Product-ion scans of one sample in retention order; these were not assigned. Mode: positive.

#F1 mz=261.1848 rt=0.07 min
77.0213 4, 116.0544 5, 135.0737 4, 149.0253 26, 150.8436 4, 182.1518 4, 205.1241 9, 261.1847 100

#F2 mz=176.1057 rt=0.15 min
75.0785 4, 82.0531 42, 87.0457 4, 88.0229 23, 91.0555 4, 93.0459 5, 94.0536 14, 95.0619 23, 99.0150 4, 105.9704 4, 108.0695 20, 120.0572 5, 121.0662 5, 121.1032 5, 134.0714 30, 135.0794 100, 136.0639 6, 149.0974 6, 176.1057 80

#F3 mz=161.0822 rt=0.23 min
79.0306 8, 80.0506 2, 81.0460 2, 92.0511 8, 93.0464 52, 94.0418 4, 94.0490 1, 94.0544 4, 95.0621 15, 96.0461 24, 97.0493 1, 105.0353 11, 105.0466 4, 105.0714 1, 107.0553 1, 107.0622 5, 108.0573 5, 110.0614 3, 111.0570 7, 119.0622 19, 120.0575 84, 121.0645 26, 131.0503 1, 134.0733 15, 136.0526 4, 144.0577 3, 146.0604 3, 161.0847 100

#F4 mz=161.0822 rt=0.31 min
79.0306 11, 80.0384 1, 80.0510 3, 81.0459 1, 92.0511 9, 93.0464 51, 94.0421 3, 94.0491 2, 94.0541 4, 95.0620 16, 96.0461 22, 105.0352 10, 105.0466 3, 107.0621 5, 108.0575 5, 110.0617 3, 111.0571 9, 119.0623 17, 120.0575 77, 121.0641 28, 122.0681 2, 131.0504 2, 134.0624 3, 134.0733 17, 136.0525 3, 137.0593 2, 144.0574 2, 161.0847 100

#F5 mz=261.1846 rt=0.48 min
89.9850 5, 97.1289 5, 100.1297 4, 149.0148 5, 149.0254 30, 163.1133 6, 205.1255 7, 261.1851 100

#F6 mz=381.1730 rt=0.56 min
75.0132 1, 89.0605 1, 99.0452 1, 103.0557 1, 110.0727 3, 120.0810 35, 121.0860 3, 131.0504 1, 136.0775 2, 149.0619 1, 156.0778 2, 166.0863 36, 167.0922 3, 185.0448 1, 204.0675 1, 215.0931 1, 221.0445 1, 221.0952 1, 261.0344 1, 283.2900 1, 297.1512 1, 381.1729 100

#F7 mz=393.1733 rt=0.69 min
120.0825 5, 149.0233 10, 150.0267 6, 151.0294 1, 162.0590 1, 166.0887 4, 167.0354 1, 191.0603 1, 361.1537 4, 362.1543 1, 393.1728 100

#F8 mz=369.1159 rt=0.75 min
85.0295 8, 103.0404 3, 110.0513 2, 120.0819 4, 125.1576 2, 127.0405 10, 133.0867 2, 145.0507 3, 163.0619 4, 166.0883 4, 177.0266 2, 182.2358 2, 184.1600 2, 185.0439 4, 197.0538 2, 206.0576 4, 207.0660 16, 215.0616 3, 247.0676 2, 369.1154 100

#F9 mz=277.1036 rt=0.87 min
84.9607 18, 85.0299 13, 86.0976 44, 89.1200 11, 95.0501 15, 97.0295 11, 97.9507 11, 109.0662 11, 116.0718 19, 123.0452 15, 123.9654 26, 132.1033 27, 136.0768 19, 143.1197 17, 145.0618 17, 149.0236 91, 159.0342 14, 185.0139 27, 189.1258 17, 203.0262 75, 204.1970 12, 221.0348 32, 235.1719 16, 249.0313 56, 254.0369 48, 255.0399 14, 259.1148 100, 272.0482 70

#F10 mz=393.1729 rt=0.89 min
120.0824 2, 125.0974 2, 143.1082 3, 149.0232 11, 150.0268 6, 151.0303 1, 166.0879 1, 167.0357 1, 188.0722 1, 303.0898 1, 361.1465 4, 393.1728 100

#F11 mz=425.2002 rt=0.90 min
120.0821 2, 139.0400 2, 188.0710 12, 205.0995 2, 231.9821 2, 257.2020 2, 265.0106 1, 285.0753 2, 293.9088 1, 409.1709 6, 425.1993 100

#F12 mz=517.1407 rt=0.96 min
125.0978 4, 143.1074 2, 163.8306 2, 185.0139 3, 188.0729 4, 199.0665 3, 203.0226 25, 217.0779 2, 221.0363 11, 246.9989 8, 265.0053 16, 299.0665 2, 299.7487 2, 312.0104 2, 327.1117 18, 328.1190 2, 345.1212 50, 346.1317 11, 353.0396 2, 353.0805 10, 371.0831 100, 372.0847 18, 373.0845 4, 389.0938 27, 390.1032 4

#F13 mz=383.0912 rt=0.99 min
81.0347 15, 85.0295 15, 87.0450 12, 89.0610 22, 97.0294 27, 125.0606 12, 125.0977 51, 127.0401 20, 133.0874 18, 143.1086 51, 153.0562 20, 184.0756 17, 185.0450 81, 185.0824 15, 187.0291 16, 215.0932 25, 221.0430 26, 221.0807 21, 225.0396 43, 246.9991 53, 252.0749 22, 265.0044 100, 361.0663 25

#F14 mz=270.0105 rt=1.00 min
84.0457 3, 87.0454 1, 89.0610 2, 103.0405 3, 107.0871 3, 109.0657 1, 110.0716 4, 114.0930 5, 118.0881 3, 125.0883 1, 125.0978 8, 143.1067 11, 156.0790 3, 171.0875 2, 182.9927 1, 183.1155 8, 190.0698 2, 217.0781 1, 228.9862 1, 229.1186 5, 246.9722 2, 246.9946 40, 247.9976 4, 248.9952 1, 253.1313 1, 265.0051 100, 266.0084 11, 267.0083 3

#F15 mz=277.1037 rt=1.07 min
87.0454 14, 95.0504 14, 97.0299 12, 99.0819 15, 107.0869 10, 109.0659 20, 120.0825 34, 123.0817 10, 123.9662 42, 149.0233 63, 166.0871 11, 187.0984 13, 198.0086 10, 203.0252 15, 210.8994 14, 225.1140 12, 228.9112 11, 231.0190 18, 243.1352 10, 249.0278 88, 250.0339 13, 254.0378 61, 255.0369 19, 256.0350 10, 259.1190 54, 272.0430 100, 273.0480 17, 274.0447 18

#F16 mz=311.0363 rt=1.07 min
91.0557 4, 110.0725 2, 114.0915 7, 136.0773 5, 151.0407 6, 166.0885 4, 167.0023 5, 168.9970 2, 195.9847 4, 198.0466 3, 208.0297 4, 216.0541 20, 228.9869 2, 234.0686 4, 246.9943 36, 248.0013 3, 264.9652 4, 264.9784 5, 265.0051 100, 266.0083 11, 267.0022 6, 270.0107 12, 283.0206 8, 287.9873 10, 288.0259 20, 289.9582 6, 305.9991 4, 307.9632 9

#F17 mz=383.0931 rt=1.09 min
87.0452 12, 89.0611 35, 97.0295 25, 120.0822 18, 125.0609 13, 127.0403 12, 136.0771 10, 141.0557 16, 151.0970 9, 153.0564 34, 171.0665 13, 185.0421 100, 185.0821 9, 187.0293 18, 205.0390 9, 215.0933 16, 220.0730 32, 221.0423 70, 221.0789 20, 246.9988 40, 265.0051 84, 342.0746 46, 360.0846 16, 361.0682 16

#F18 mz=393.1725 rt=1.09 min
120.0821 1, 134.1353 1, 143.1079 1, 149.0233 12, 150.0268 8, 151.0291 1, 151.0402 1, 167.0356 1, 168.0391 1, 177.1027 1, 188.0725 2, 189.0751 1, 303.0906 2, 304.0937 1, 317.2917 1, 361.1460 9, 362.1549 1, 393.1725 100

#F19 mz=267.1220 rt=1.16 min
75.0645 2, 81.0711 2, 83.0503 2, 85.0662 2, 93.0712 1, 95.0502 2, 99.0457 5, 107.0869 2, 109.0658 3, 120.0825 10, 121.0658 2, 123.0456 2, 123.0819 4, 125.0609 2, 139.0766 2, 141.0927 2, 166.0863 13, 167.0913 2, 191.1084 2, 209.0803 2, 216.8930 2, 221.1312 2, 244.8878 2, 245.0145 7, 249.1274 1, 249.1497 2, 262.9716 8, 267.1251 100

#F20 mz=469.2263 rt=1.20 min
123.0454 3, 139.0410 12, 142.1875 2, 202.1962 2, 225.1137 2, 291.0919 8, 469.2257 100

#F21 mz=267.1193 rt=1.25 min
81.0710 17, 95.0504 24, 95.0867 23, 99.0452 21, 105.0718 14, 109.0658 26, 113.9650 14, 120.0821 17, 121.0658 20, 123.0456 15, 123.0819 48, 125.0612 15, 133.1027 13, 135.0818 19, 147.0820 15, 167.1090 15, 173.0982 15, 188.8618 13, 191.1080 16, 199.0307 14, 209.0793 84, 209.1196 25, 220.9087 15, 244.8895 25, 245.0108 100, 249.1133 15, 249.1508 16, 262.9701 15

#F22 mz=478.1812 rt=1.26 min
113.0723 15, 115.0878 5, 116.0714 4, 151.0416 5, 159.0765 100, 176.1030 84, 217.1695 4, 228.1099 4, 303.0915 16, 312.9817 4, 326.7139 4

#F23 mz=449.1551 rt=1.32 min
84.0412 3, 84.0458 15, 90.0310 2, 123.0455 9, 130.0499 66, 131.0545 3, 133.8324 2, 136.1156 2, 139.0401 5, 147.0784 100, 148.0818 4, 151.0391 27, 152.0440 3, 197.9778 3, 219.7690 3, 226.2201 2, 303.0860 50, 304.0932 5, 384.4120 3, 439.5267 3

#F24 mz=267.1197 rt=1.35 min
81.0708 13, 85.0661 19, 93.0711 14, 95.0506 18, 95.0864 35, 99.0455 45, 101.0612 20, 107.0504 13, 107.0869 16, 109.0661 24, 120.0817 13, 121.0665 20, 123.0452 12, 123.0815 19, 125.0607 21, 136.0642 17, 149.0971 14, 151.0770 19, 167.0715 19, 199.0298 18, 207.1024 19, 209.0143 21, 209.0819 61, 244.8893 20, 245.0116 100, 249.1158 19, 249.1496 15, 251.1313 14

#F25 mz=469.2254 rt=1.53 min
123.0444 7, 137.0607 1, 139.0389 16, 140.9545 1, 147.0454 1, 151.0403 1, 162.9810 1, 163.0403 1, 165.0567 4, 204.8660 1, 291.0912 11, 292.0943 1, 344.9968 1, 469.2257 100

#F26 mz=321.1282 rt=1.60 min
84.9434 4, 89.0607 12, 95.0503 4, 95.0865 5, 97.0297 5, 99.0454 8, 105.0713 4, 111.0814 5, 123.0452 10, 123.0826 5, 123.1181 4, 139.0408 26, 139.0769 7, 151.0982 5, 153.0559 6, 163.0289 5, 183.1046 4, 185.0828 5, 189.0442 5, 207.0565 18, 223.1358 6, 233.0728 7, 241.1460 5, 251.0827 4, 277.1013 18, 303.1420 100, 304.1495 8, 305.1403 5

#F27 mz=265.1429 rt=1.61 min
95.0496 49, 105.0704 43, 109.0651 39, 111.0444 31, 119.0858 55, 121.0651 38, 123.0820 33, 131.0858 28, 135.0805 80, 139.0390 80, 145.1014 35, 147.0806 39, 157.1015 29, 159.0805 43, 159.1169 52, 161.0960 47, 165.0910 52, 173.0964 34, 173.1325 32, 175.0754 100, 175.1117 53, 187.1118 59, 193.0861 35, 201.1276 51, 203.1067 55, 217.1225 31, 229.1225 42, 247.1327 73

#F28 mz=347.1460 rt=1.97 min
89.0602 3, 109.0287 3, 153.0547 3, 183.0805 4, 185.0807 6, 199.0753 2, 211.0753 100, 212.0786 16, 223.0757 2, 225.0908 12, 226.0943 3, 233.0956 4, 235.0751 3, 237.0905 2, 247.1113 3, 249.0910 4, 251.1064 12, 252.1099 2, 253.0857 17, 254.0890 4, 257.0959 7, 265.1219 3, 267.1016 2, 269.1171 5, 275.1062 14, 276.1099 3, 293.1169 6, 311.1274 8

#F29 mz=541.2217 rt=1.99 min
78.9529 1, 86.0976 2, 113.1261 1, 167.0722 2, 181.0515 3, 271.1174 6, 283.1554 2, 391.1349 2, 438.7999 2, 487.9835 2, 497.1971 2, 541.2242 100

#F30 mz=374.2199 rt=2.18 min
77.0059 21, 78.0054 1, 89.0602 3, 95.0163 65, 96.0153 3, 97.0131 1, 103.0205 1, 113.0266 1, 117.0371 1, 117.0913 1, 119.0160 1, 121.0317 6, 133.0858 1, 145.0679 100, 146.0699 9, 147.0471 44, 148.0486 3, 165.0575 4, 189.0940 33, 190.0961 4, 191.0733 6, 233.1201 16, 234.1224 3, 235.0981 1, 277.1472 2, 321.1723 24, 322.1750 6

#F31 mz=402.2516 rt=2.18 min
77.0059 17, 89.0604 2, 95.0163 48, 96.0154 3, 97.0130 1, 117.0912 1, 121.0317 5, 133.0862 1, 137.0594 2, 145.0679 100, 146.0703 10, 147.0471 41, 148.0483 4, 149.0437 2, 165.0577 4, 189.0940 32, 190.0967 4, 191.0734 9, 192.0759 1, 233.1200 21, 234.1222 4, 235.0993 1, 277.1469 2, 321.1723 39, 322.1749 10, 323.1723 2, 339.1823 1, 402.2529 2

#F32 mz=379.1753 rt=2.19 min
187.1077 1, 361.1649 18, 362.1675 5, 363.1650 1, 379.1756 100

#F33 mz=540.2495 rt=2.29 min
77.0060 11, 89.0603 11, 95.0163 25, 137.0596 10, 145.0679 12, 147.0471 54, 151.0389 73, 167.0704 9, 172.9932 62, 181.0494 100, 189.0959 7, 191.0730 16, 196.9931 11, 199.0087 87, 200.0093 15, 207.0138 16, 219.1017 9, 223.0450 15, 225.0243 67, 226.0255 10, 243.0346 30, 249.0607 19, 251.0441 11, 269.0504 33, 295.0712 19, 297.1165 6, 383.1252 9, 447.3468 8

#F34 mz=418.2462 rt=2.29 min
77.0059 29, 78.0054 2, 89.0602 2, 95.0163 62, 96.0154 3, 117.0912 3, 119.0160 2, 121.0316 8, 145.0679 59, 146.0697 5, 147.0471 100, 148.0488 9, 149.0428 2, 165.0576 8, 167.0703 3, 189.0940 27, 190.0964 4, 191.0732 16, 192.0749 2, 205.0857 2, 217.0857 2, 233.1201 4, 235.0991 9, 277.1463 3, 315.0855 3, 330.1092 6, 365.1986 15, 366.2014 5

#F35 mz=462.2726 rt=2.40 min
77.0059 24, 78.0055 1, 89.0602 2, 95.0164 40, 96.0155 2, 117.0912 1, 119.0161 2, 121.0317 6, 145.0680 25, 146.0703 2, 147.0471 100, 148.0487 9, 149.0431 2, 165.0578 6, 189.0941 11, 190.0958 1, 191.0733 23, 192.0755 3, 233.1204 2, 235.0994 4, 279.1253 1, 409.2249 6, 410.2282 2

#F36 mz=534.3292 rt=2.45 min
77.0060 14, 87.0446 2, 89.0603 3, 95.0163 43, 96.0154 2, 113.0265 1, 117.0913 2, 119.0160 2, 121.0318 8, 133.0859 2, 145.0679 22, 146.0706 2, 147.0472 100, 148.0487 8, 149.0437 2, 165.0577 10, 181.0481 1, 189.0941 10, 190.0965 2, 191.0733 27, 192.0752 3, 233.1193 2, 235.0994 7, 279.1257 1, 411.2036 1, 453.2506 7, 454.2542 3, 534.3300 4

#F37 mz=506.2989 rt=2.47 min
77.0060 25, 78.0055 1, 87.0445 1, 89.0602 2, 95.0163 37, 96.0155 2, 117.0912 2, 119.0161 2, 121.0317 6, 145.0680 19, 146.0705 2, 147.0471 100, 148.0491 8, 149.0429 2, 165.0578 5, 189.0941 9, 190.0964 1, 191.0733 23, 192.0755 3, 233.1204 1, 235.0994 6, 279.1260 1, 453.2508 4, 454.2539 1

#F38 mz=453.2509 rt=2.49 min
77.0059 29, 78.0055 1, 79.0215 1, 87.0446 1, 89.0602 2, 95.0163 100, 96.0154 5, 97.0131 3, 100.1124 1, 113.0266 3, 117.0369 1, 117.0911 2, 119.0161 3, 121.0317 11, 145.0679 22, 146.0699 2, 147.0471 91, 148.0487 8, 149.0429 2, 165.0577 10, 181.0495 3, 189.0940 7, 191.0733 12, 192.0752 2, 209.1649 1, 210.1492 1, 435.3310 1, 447.3454 1

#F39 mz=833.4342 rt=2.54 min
181.0496 2, 801.4079 1, 833.4348 100

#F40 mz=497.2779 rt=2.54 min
77.0059 29, 78.0055 2, 79.0215 1, 87.0446 2, 89.0602 2, 95.0163 100, 96.0153 5, 97.0131 2, 113.0266 2, 117.0370 1, 117.0911 2, 119.0161 4, 121.0317 13, 145.0680 24, 146.0702 2, 147.0471 95, 148.0489 8, 149.0431 2, 165.0577 10, 166.0593 1, 181.0494 13, 189.0940 8, 190.0961 1, 191.0733 16, 192.0758 2, 235.0994 2, 447.3464 1

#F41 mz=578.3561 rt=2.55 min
77.0059 14, 87.0446 2, 89.0602 4, 95.0164 49, 96.0155 3, 117.0912 3, 119.0161 2, 121.0318 9, 133.0862 2, 145.0679 23, 146.0702 2, 147.0472 100, 148.0488 8, 149.0431 2, 165.0577 11, 167.0702 10, 173.0597 2, 181.0496 3, 189.0940 12, 191.0733 30, 192.0756 4, 233.1202 2, 235.0992 12, 236.1021 2, 387.1436 2, 497.2771 7, 498.2801 2, 578.3560 4

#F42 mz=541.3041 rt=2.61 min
77.0059 29, 89.0602 3, 95.0163 100, 96.0154 5, 113.0267 3, 117.0911 2, 119.0161 4, 121.0316 12, 131.0490 4, 133.0647 17, 135.0803 3, 137.0596 63, 138.0630 4, 145.0678 23, 147.0471 95, 148.0487 7, 151.0752 6, 163.0752 35, 164.0786 2, 165.0576 10, 177.0908 3, 181.0494 3, 189.0933 10, 191.0732 17, 203.1063 4, 295.1324 12, 327.1586 18, 328.1621 3

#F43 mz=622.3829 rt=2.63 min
77.0059 15, 87.0445 2, 89.0602 5, 95.0163 51, 96.0155 3, 113.0265 1, 117.0913 3, 119.0161 2, 121.0318 10, 133.0858 2, 145.0679 24, 146.0694 2, 147.0471 100, 148.0487 8, 149.0429 2, 165.0577 10, 189.0941 12, 190.0959 2, 191.0733 32, 192.0757 4, 233.1202 2, 235.0995 12, 236.1013 2, 279.1254 3, 297.1364 2, 541.3040 5, 542.3057 2, 622.3828 5

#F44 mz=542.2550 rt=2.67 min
77.0059 8, 95.0163 37, 121.0317 4, 121.0650 4, 131.0491 5, 133.0648 25, 134.0681 3, 135.0801 3, 137.0597 100, 138.0631 9, 145.0672 8, 147.0471 38, 148.0494 5, 151.0390 23, 151.0751 9, 163.0753 53, 164.0786 6, 165.0578 4, 169.0498 4, 181.0495 8, 189.0920 6, 191.0733 7, 203.1065 7, 263.1063 3, 295.1325 19, 296.1360 5, 327.1587 27, 328.1622 9

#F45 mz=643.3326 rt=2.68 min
625.3226 6, 626.3256 2, 643.3328 100

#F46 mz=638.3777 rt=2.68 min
77.0059 28, 78.0055 2, 87.0446 2, 89.0602 5, 95.0163 44, 96.0154 2, 103.0207 1, 117.0912 3, 119.0160 2, 121.0317 7, 133.0860 2, 145.0680 21, 146.0698 2, 147.0471 100, 148.0489 8, 149.0428 2, 165.0577 5, 189.0941 9, 190.0963 1, 191.0733 28, 192.0751 3, 233.1205 2, 235.0994 10, 236.1017 2, 279.1253 2, 585.3298 2, 586.3308 1

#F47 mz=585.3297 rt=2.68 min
77.0059 24, 78.0054 1, 79.0216 1, 87.0445 2, 89.0602 4, 95.0163 98, 96.0154 5, 97.0131 2, 113.0266 2, 117.0368 1, 117.0912 3, 119.0161 4, 121.0317 13, 133.0860 1, 145.0679 22, 146.0704 2, 147.0471 100, 148.0490 8, 149.0430 2, 165.0576 11, 181.0491 1, 184.0734 1, 189.0939 8, 190.0963 1, 191.0732 20, 192.0756 3, 235.0991 3, 585.3353 2

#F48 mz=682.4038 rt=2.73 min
77.0059 24, 78.0054 1, 87.0445 3, 89.0601 7, 95.0163 53, 96.0155 3, 117.0912 3, 119.0161 2, 121.0316 8, 133.0858 3, 145.0679 20, 146.0701 1, 147.0471 100, 148.0487 8, 149.0430 2, 165.0576 8, 189.0940 9, 190.0963 1, 191.0732 28, 192.0756 3, 233.1202 1, 235.0992 9, 236.1015 2, 279.1254 2, 629.3568 1

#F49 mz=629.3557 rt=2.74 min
77.0059 27, 78.0055 1, 87.0446 3, 89.0602 5, 95.0163 99, 96.0154 4, 97.0131 2, 113.0267 2, 117.0368 2, 117.0912 3, 119.0161 5, 121.0317 13, 133.0859 2, 137.0596 2, 145.0679 21, 146.0704 2, 147.0471 100, 148.0485 8, 149.0427 1, 165.0577 11, 181.0496 2, 189.0939 7, 191.0732 21, 192.0757 3, 235.0994 4, 271.0966 2, 447.3452 1, 629.3627 4

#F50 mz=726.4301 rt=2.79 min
77.0059 20, 87.0446 3, 89.0602 8, 95.0163 58, 96.0154 3, 97.0131 1, 113.0267 1, 113.0600 1, 117.0911 4, 119.0161 3, 121.0317 9, 133.0860 3, 145.0679 20, 146.0705 2, 147.0471 100, 148.0486 7, 149.0428 2, 165.0577 9, 189.0940 8, 190.0961 1, 191.0732 27, 192.0753 3, 233.1199 1, 235.0993 9, 236.1014 1, 279.1255 2, 297.1358 1

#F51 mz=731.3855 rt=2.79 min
713.3745 4, 714.3771 2, 731.3851 100

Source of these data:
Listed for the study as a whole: Homo sapiens, environmental samples
Mass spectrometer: Orbitrap (Q-Exactive)
Study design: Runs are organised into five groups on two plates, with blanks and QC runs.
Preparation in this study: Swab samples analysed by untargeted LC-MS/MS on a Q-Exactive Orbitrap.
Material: swab
Repository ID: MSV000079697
